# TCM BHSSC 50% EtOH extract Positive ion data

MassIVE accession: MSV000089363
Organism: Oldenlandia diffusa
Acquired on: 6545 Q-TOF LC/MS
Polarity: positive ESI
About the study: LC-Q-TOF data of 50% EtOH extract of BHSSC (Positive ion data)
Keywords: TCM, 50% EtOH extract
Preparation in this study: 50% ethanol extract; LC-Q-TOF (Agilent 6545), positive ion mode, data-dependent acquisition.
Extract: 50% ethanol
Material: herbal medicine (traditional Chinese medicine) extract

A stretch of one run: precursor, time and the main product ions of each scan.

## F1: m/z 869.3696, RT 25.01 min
119.0846 100
121.1032 8
144.9433 20
177.1631 12
187.1139 14
219.1398 10
223.0502 24
241.0603 5
263.0872 13
277.1547 23
315.1088 10
327.2268 8
341.1271 15
355.3218 21
365.2236 11
393.1567 3
395.2296 22
459.2023 9
477.2218 10
515.1351 11
555.1707 11
598.4970 3
633.2149 20
673.2451 39

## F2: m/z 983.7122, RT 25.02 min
123.1126 8
164.9212 14
232.9811 11
245.2273 6
277.2064 7
278.2149 4
281.2445 8
333.2012 11
333.2293 2
392.1077 7
783.3776 4
931.4850 8
983.7095 100

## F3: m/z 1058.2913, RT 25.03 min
147.0653 45
148.0648 28
149.0629 37
207.0302 10
208.0312 4
209.0247 11
221.0848 68
222.0837 13
223.0829 20
224.0865 4
266.9932 17
281.0509 100
281.9289 8
282.0522 31
283.0461 74
285.0489 7
295.0999 17
296.0979 8
341.0182 23
342.0188 11
343.0187 41
345.0101 12
355.0684 47
356.0712 46
357.0651 44
359.0640 18
369.1254 6
371.1210 8
416.0396 13
417.0298 21
418.0306 19
429.0864 14
430.0867 19
431.0873 8
433.0923 12
811.4722 4

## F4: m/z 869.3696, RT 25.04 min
119.0841 100
188.1607 7
193.0817 15
223.0526 5
225.0863 14
226.9887 16
293.1724 7
314.2764 13
333.1140 10
341.1290 28
395.2333 23
515.1389 7
539.1672 5
627.5291 4
633.1926 15
673.2540 14
699.3500 15
751.2967 5

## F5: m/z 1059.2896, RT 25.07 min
147.0695 18
177.0869 4
180.0739 27
221.0842 64
222.0877 17
223.0833 60
224.0607 32
283.0508 97
295.1053 28
343.0096 22
345.0240 36
357.0642 100
358.0631 61
417.0289 18
432.0790 17
460.1288 17
865.4988 17
1024.7363 17

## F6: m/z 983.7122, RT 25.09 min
165.1255 16
217.1952 21
221.0846 14
251.0817 14
267.9949 16
277.2166 23
356.0786 6
391.2294 9
636.5160 11
642.2653 4
671.4791 9
983.7104 100

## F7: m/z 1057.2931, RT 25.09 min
147.0650 59
207.0350 25
221.0850 47
222.0843 43
223.0837 33
224.0646 5
266.9962 17
267.9996 8
281.0504 69
282.0516 40
283.0471 33
295.0994 5
341.0141 54
342.0179 32
343.0145 17
344.0156 5
355.0682 100
356.0689 98
357.0697 36
369.1247 18
371.1208 13
374.1104 5
400.9827 8
402.9851 15
415.0390 7
416.0333 9
418.0376 6
429.0870 16
430.0882 14
431.1036 10
432.0785 11
504.1063 12
505.1008 8
566.0573 14
700.3514 8
826.4035 6

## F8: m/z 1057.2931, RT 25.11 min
147.0652 43
148.0654 11
150.0615 10
165.0858 7
207.0302 33
208.0331 13
209.0247 9
221.0838 100
222.0832 52
223.0829 13
281.0501 87
282.0509 59
283.0453 21
284.0419 19
296.1039 15
326.9652 18
341.0196 23
342.0178 15
344.0093 12
355.0673 77
356.0729 78
357.0652 53
358.0678 20
369.1121 12
370.1230 14
415.0319 10
416.0325 13
417.0301 12
429.0923 27
430.0838 14
431.0838 19
432.0925 12
503.1135 8
504.1066 9
565.0644 9
619.3459 9

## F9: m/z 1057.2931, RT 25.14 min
147.0647 56
149.0636 4
150.0656 7
207.0303 22
208.0320 17
209.0273 7
221.0848 100
222.0832 26
223.0798 25
268.9910 10
281.0488 69
282.0506 43
283.0468 32
284.0474 11
295.1001 8
296.1021 16
297.1037 4
341.0179 25
342.0114 8
343.0109 10
344.0097 12
355.0699 61
356.0714 32
357.0685 30
358.0702 25
400.9828 5
401.9798 4
416.0326 7
417.0225 6
418.0306 4
429.0875 21
430.0872 5
431.0795 14
589.4900 9
623.5442 4
917.6725 5

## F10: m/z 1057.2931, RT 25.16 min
101.0963 9
147.0655 33
148.0718 9
207.0312 13
208.0313 7
221.0847 100
222.0848 32
223.0794 22
224.0814 7
248.9827 12
266.9987 16
267.9997 6
281.0528 68
282.0479 22
283.0492 15
295.0995 15
296.1038 10
326.9701 6
337.2712 8
341.0171 31
342.0160 19
343.0187 17
344.0202 9
355.0681 71
356.0706 52
357.0644 49
358.0674 11
401.9806 20
415.0388 10
416.0467 7
417.0284 10
429.0809 6
430.0878 23
462.9511 9
491.0514 7
506.1034 8

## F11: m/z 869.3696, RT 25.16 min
119.0858 100
182.0840 14
199.1136 9
223.0526 11
259.1476 21
263.1381 7
341.1297 18
365.2368 4
395.2448 6
423.1758 3
429.1945 10
459.2023 9
461.2084 3
479.2939 4
612.5249 7
633.2064 11
673.2450 15
699.3575 3
751.3115 4

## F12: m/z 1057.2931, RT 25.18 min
147.0654 30
148.0641 12
149.0600 5
150.0625 4
207.0308 51
208.0313 3
210.0307 3
221.0845 100
222.0869 28
223.0939 3
224.0813 12
266.9995 8
267.9949 16
268.9967 3
281.0509 85
282.0508 25
283.0431 26
284.0518 17
295.1001 14
296.1039 9
341.0154 28
342.0177 26
343.0153 19
355.0695 58
356.0733 27
357.0681 33
358.0646 15
365.1905 4
416.0467 8
417.0345 14
429.0862 28
430.0861 24
431.0871 11
474.9974 13
504.1068 14
505.1088 4

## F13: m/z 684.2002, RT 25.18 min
119.0881 5
147.0663 10
170.9648 7
207.0311 27
221.0847 43
263.2508 13
281.0487 41
326.9638 13
341.0158 100
355.0682 19
363.1850 7
385.1855 14
400.9824 31
421.2927 11
429.0799 2

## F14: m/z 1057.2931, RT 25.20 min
133.0145 5
136.0764 10
147.0643 62
148.0607 10
149.0636 5
201.1629 5
207.0325 32
221.0853 85
222.0830 52
223.0843 27
224.0768 9
266.9984 8
281.0485 100
282.0507 41
283.0462 28
295.1030 26
326.9580 5
341.0170 19
342.0219 22
343.0137 9
355.0698 85
356.0693 40
357.0700 23
358.0668 17
371.1203 7
401.9804 14
415.0446 18
416.0467 13
418.0257 18
429.0896 13
430.0831 23
432.0856 9
489.0529 8
503.0981 9
506.0971 9
740.4329 10

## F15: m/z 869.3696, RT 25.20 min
109.1010 5
119.0122 17
119.0840 100
123.0397 10
137.1310 16
183.1207 3
215.0454 6
223.0497 9
226.9836 10
241.0599 9
247.1475 5
262.1349 9
279.0815 5
341.1297 19
395.2365 18
459.2044 14
537.3218 7
555.1700 20
619.3975 4
648.4507 15
699.3472 6
791.3151 5
811.4960 3

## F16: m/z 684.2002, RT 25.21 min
109.1016 16
113.1003 14
132.0893 30
186.9856 4
207.0302 57
221.0852 20
223.0630 23
247.2454 9
259.1266 13
281.0510 39
309.2755 28
324.9794 12
339.0322 9
341.0152 100
355.0677 13
400.9824 22
429.0870 8
648.6180 4

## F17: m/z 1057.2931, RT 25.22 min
147.0655 55
148.0649 19
207.0306 39
208.0315 21
221.0838 100
222.0872 41
223.0825 27
224.0813 6
268.9964 33
281.0491 72
282.0508 58
283.0457 19
284.0511 40
295.1032 28
296.1056 17
326.9642 10
341.0160 54
342.0178 16
343.0128 32
344.0160 26
355.0698 49
356.0686 47
357.0701 46
358.0656 20
369.1200 12
400.9883 13
415.0376 27
416.0397 6
417.0343 9
429.0878 46
430.0830 10
431.0849 23
490.0545 19
491.0483 6
504.0981 7
620.5854 13

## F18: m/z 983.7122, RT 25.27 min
241.1938 10
273.1861 9
315.2325 3
321.2563 2
389.0954 9
430.0986 9
471.2314 6
521.3987 8
685.4685 12
898.5349 6
983.7136 100

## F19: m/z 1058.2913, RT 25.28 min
147.0656 50
149.0611 51
167.1038 9
207.0310 17
209.0249 21
221.0841 100
222.0830 30
223.0801 59
266.9989 22
269.0023 11
281.0531 39
282.0499 20
283.0482 29
295.0994 10
297.0992 24
329.9647 11
341.0148 8
343.0158 34
355.0709 34
356.0687 35
357.0659 56
358.0701 37
369.1234 5
402.9815 11
415.0319 2
416.0326 12
417.0352 27
418.0306 6
429.0870 9
430.0939 11
431.0730 22
432.0856 21
506.1034 5
807.7767 11
864.6527 4

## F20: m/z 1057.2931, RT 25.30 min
100.1119 6
147.0647 44
148.0691 5
149.0596 19
150.0573 10
207.0307 26
208.0338 7
221.0842 100
222.0852 39
223.0825 29
248.9525 7
267.9983 8
269.0024 5
281.0511 69
282.0502 17
283.0508 29
295.1027 15
297.0982 6
326.9710 17
328.9739 7
341.0153 22
342.0157 17
343.0150 24
344.0150 8
355.0686 46
356.0693 40
357.0657 40
358.0641 9
369.1250 12
401.9868 9
415.0390 8
417.0337 19
429.0840 13
430.0862 14
432.0856 8
891.3384 6

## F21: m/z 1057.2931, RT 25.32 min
147.0654 55
148.0677 21
150.0674 12
207.0303 29
208.0290 20
209.0327 15
221.0834 93
222.0870 50
223.0832 13
224.0813 9
267.0038 13
268.9965 11
281.0502 100
282.0502 71
283.0454 28
284.0496 16
295.0993 21
296.1048 20
341.0159 33
342.0181 26
343.0160 28
344.0146 31
355.0691 78
356.0710 46
357.0681 39
358.0706 9
402.9790 10
416.0327 14
429.0872 24
430.0900 28
432.0894 5
443.2160 5
491.0587 9
492.0551 10
504.1079 8
505.1082 8

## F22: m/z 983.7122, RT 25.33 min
179.0825 5
277.2111 32
295.2300 3
341.0339 6
671.4969 6
685.4630 16
983.7055 100

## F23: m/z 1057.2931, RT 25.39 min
123.0411 6
134.0129 3
147.0654 61
148.0661 20
207.0324 29
208.0363 5
209.0289 10
221.0841 100
222.0850 17
223.0805 42
224.0968 5
267.0049 6
281.0495 98
282.0513 68
283.0501 29
284.0458 8
295.1062 4
296.1039 11
341.0159 59
342.0226 5
343.0160 15
344.0159 14
355.0685 55
356.0673 54
357.0688 37
358.0641 9
415.0390 12
416.0366 17
417.0347 13
418.0301 15
429.0854 25
430.0902 8
431.0840 18
432.0880 12
503.1058 11
505.1300 3

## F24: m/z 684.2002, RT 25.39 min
107.0848 16
111.1145 14
121.0614 35
123.0398 18
123.0788 37
147.0655 28
149.0466 12
179.1089 10
195.0998 16
197.1481 27
207.0302 53
221.0846 26
262.2244 13
266.9938 70
281.0493 71
324.9854 9
341.0182 100
355.0693 8
400.9892 16
486.2961 9
497.2674 15
563.5021 5

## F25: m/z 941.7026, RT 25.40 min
136.0482 9
151.1124 4
167.1069 27
663.4763 11
685.4636 10
941.7025 100

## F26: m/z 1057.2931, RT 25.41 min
147.0651 52
148.0692 23
202.9861 11
207.0300 46
208.0313 10
209.0350 13
221.0828 88
222.0851 65
223.0843 32
224.0865 12
266.9970 27
281.0487 100
282.0526 18
283.0497 20
295.1010 18
296.0980 17
298.0950 11
326.9651 4
341.0164 23
342.0165 59
343.0156 20
344.0140 8
355.0678 89
356.0680 59
357.0676 55
358.0717 43
369.1180 19
401.9799 7
415.0320 14
416.0326 9
417.0317 10
429.0909 15
430.0894 36
431.0736 14
432.0876 25
503.1058 11

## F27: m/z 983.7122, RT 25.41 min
123.9422 20
297.1831 17
313.2704 20
358.0576 4
400.9796 8
427.2057 9
431.3817 6
505.4199 10
671.4863 35
685.4631 5
915.6628 12
983.7136 100

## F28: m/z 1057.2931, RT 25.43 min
135.1142 10
147.0658 54
148.0654 14
207.0340 25
208.0321 4
209.0296 17
221.0843 100
222.0832 40
223.0788 23
224.0813 4
267.0024 6
281.0500 67
282.0520 23
283.0467 39
295.1047 7
297.1035 4
326.9643 6
329.9595 4
341.0154 38
342.0168 28
343.0171 11
355.0679 52
356.0684 50
357.0698 51
358.0642 18
371.1140 5
400.9834 16
415.0373 6
418.0377 7
429.0870 19
430.0834 11
431.0873 5
432.0904 9
491.0590 15
505.1006 5
686.4415 18

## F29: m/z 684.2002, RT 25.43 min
144.9341 6
147.0620 22
192.0982 5
207.0311 42
221.0843 39
266.9990 31
289.1434 12
324.9812 3
339.0322 7
341.0172 100
355.0686 26
583.9219 21

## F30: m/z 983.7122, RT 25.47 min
123.1196 25
147.0655 19
163.1501 7
335.2173 17
597.3220 5
937.6891 13
983.7090 100

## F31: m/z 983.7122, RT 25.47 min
115.0743 6
249.2263 5
277.2174 10
295.2241 9
573.3269 17
618.5117 8
671.4791 6
685.4600 15
869.5181 5
983.7053 100

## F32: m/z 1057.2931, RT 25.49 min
147.0653 57
148.0641 25
149.0614 17
207.0341 16
208.0321 13
221.0833 100
222.0862 30
223.0826 30
266.9989 11
267.9997 6
268.9968 11
281.0515 41
282.0520 22
283.0496 29
284.0458 14
295.0995 7
314.2746 13
341.0156 38
342.0279 11
343.0155 8
344.0219 5
355.0683 58
356.0676 78
357.0694 28
358.0651 18
401.9799 5
415.0388 16
417.0274 11
429.0897 17
430.0886 30
431.0833 15
432.0851 11
477.9929 7
490.0650 4
550.0128 13
969.0498 5

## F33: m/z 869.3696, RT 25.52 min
119.0843 100
141.0689 8
153.0960 3
158.9646 16
169.0990 10
223.0526 3
263.0872 6
277.1594 10
341.1365 2
381.1736 4
633.2154 23
647.3442 2
673.2455 12

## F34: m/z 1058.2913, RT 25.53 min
147.0656 64
148.0691 17
149.0464 20
149.0594 16
186.1361 8
207.0307 39
208.0313 12
210.0289 14
221.0843 60
222.0834 18
223.0791 21
266.9989 11
281.0474 70
282.0512 19
283.0489 100
295.1007 6
297.1055 6
341.0149 15
342.0179 19
343.0160 9
355.0686 62
356.0704 67
357.0634 11
357.0776 8
358.0692 46
359.0658 21
371.1008 9
415.0349 11
416.0351 43
429.0870 19
430.0830 20
431.0802 6
432.0800 30
433.0915 15
483.2650 7
504.1066 17

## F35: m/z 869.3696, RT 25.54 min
119.0846 100
123.0808 12
131.0887 10
199.1132 3
239.1425 7
245.0693 9
263.0763 15
281.0704 11
314.9544 4
315.1104 6
333.1311 6
341.1297 12
352.2721 2
357.1238 8
362.1973 9
395.2406 4
475.2984 2
555.1788 4
557.1888 10
588.4916 2
595.2097 11
633.2065 8
673.2493 3
784.6031 2
869.3680 4

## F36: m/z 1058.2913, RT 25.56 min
147.0650 38
148.0690 28
149.0594 21
207.0304 47
208.0376 8
209.0247 19
210.0306 9
221.0840 57
222.0830 57
223.0836 13
267.9997 20
281.0496 100
282.0508 19
283.0446 40
285.0494 35
297.1003 6
341.0148 20
343.0116 28
355.0691 55
356.0716 23
357.0670 22
358.0677 16
359.0657 8
371.1207 20
400.9824 5
415.0330 6
416.0326 19
417.0293 32
419.0349 17
430.0893 11
431.0872 32
433.0710 8
475.0121 4
506.1180 9
590.0695 21
778.5010 8

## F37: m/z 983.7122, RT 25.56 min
253.2557 7
263.2386 8
289.0064 10
335.2236 26
671.4849 4
685.4636 12
839.6251 7
983.7160 100

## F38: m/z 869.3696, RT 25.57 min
119.0842 100
177.0898 11
199.1102 18
223.0526 22
262.1404 12
315.1149 9
341.1301 19
357.0639 7
395.2324 23
435.2317 9
555.1707 19
612.5334 8
633.2138 17
749.6545 8

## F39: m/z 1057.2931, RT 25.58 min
147.0652 81
148.0674 18
149.0636 9
207.0314 27
208.0313 16
209.0297 11
210.0308 10
221.0832 100
222.0857 23
223.0844 27
224.0806 17
269.9954 7
281.0488 59
282.0477 62
283.0483 51
295.1055 17
296.1038 14
298.1003 14
341.0144 35
342.0164 32
355.0689 92
356.0716 60
357.0699 50
358.0674 15
370.1157 7
402.9733 6
415.0367 10
416.0334 17
417.0315 16
418.0317 12
429.0868 21
430.0897 11
431.0874 9
432.0881 10
490.0557 15
504.1066 11

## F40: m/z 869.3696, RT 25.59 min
119.0851 100
137.0621 13
181.1006 27
215.0471 7
223.0526 19
235.1422 18
263.0817 13
277.1489 16
317.1867 15
341.1297 17
361.0536 14
365.2236 15
410.0464 8
579.5233 5
590.5312 7
673.2452 21
699.3454 6
701.6807 4
769.7010 11
869.3654 23
